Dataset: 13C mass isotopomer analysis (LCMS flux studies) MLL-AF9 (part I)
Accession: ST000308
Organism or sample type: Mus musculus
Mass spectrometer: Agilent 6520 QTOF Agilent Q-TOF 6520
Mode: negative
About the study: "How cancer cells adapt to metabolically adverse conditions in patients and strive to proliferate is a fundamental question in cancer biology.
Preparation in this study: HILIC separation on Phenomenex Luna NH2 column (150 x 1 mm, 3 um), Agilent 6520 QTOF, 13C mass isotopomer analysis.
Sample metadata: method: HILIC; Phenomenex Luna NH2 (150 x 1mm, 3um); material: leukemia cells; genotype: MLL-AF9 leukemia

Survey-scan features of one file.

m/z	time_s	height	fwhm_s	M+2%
366.883	99	1.4e3	9	-
194.954	99	1.4e3	12	-
134.892	100	2.2e3	11	-
415.177	100	1.7e3	17	-
141.015	101	3.1e3	16	-
538.257	102	4.1e3	7	-
458.220	102	1.6e3	9	-
444.233	102	1.5e3	12	-
195.809	102	1.5e3	16	-
538.253	103	4.8e3	9	-
197.807	103	1.6e3	16	-
469.221	103	1.4e3	8	-
471.249	104	3.0e3	13	-
686.236	104	1.6e3	6	-
645.129	105	4.6e3	15	70
721.146	105	4.5e3	16	37
723.594	105	4.0e3	16	-
571.111	105	3.4e3	13	-
503.269	105	2.1e3	22	-
496.255	105	2.0e3	10	-
981.019	105	2.0e3	30	-
381.162	105	1.8e3	18	-
719.150	106	4.9e3	15	-
410.263	106	3.6e3	8	-
499.257	106	3.2e3	12	67
381.250	106	2.3e3	9	-
472.247	106	2.2e3	18	-
513.292	106	2.2e3	23	-
441.281	106	1.8e3	7	-
444.238	106	1.6e3	6	-
695.562	106	1.4e3	12	-
529.288	107	2.1e3	17	-
486.254	107	1.4e3	9	-
527.277	107	1.3e3	22	-
608.286	108	1.6e3	12	-
440.289	108	1.4e3	12	-
333.227	108	1.4e3	5	-
408.260	109	5.1e3	18	-
405.299	109	3.4e3	8	-
297.242	109	1.7e3	13	-
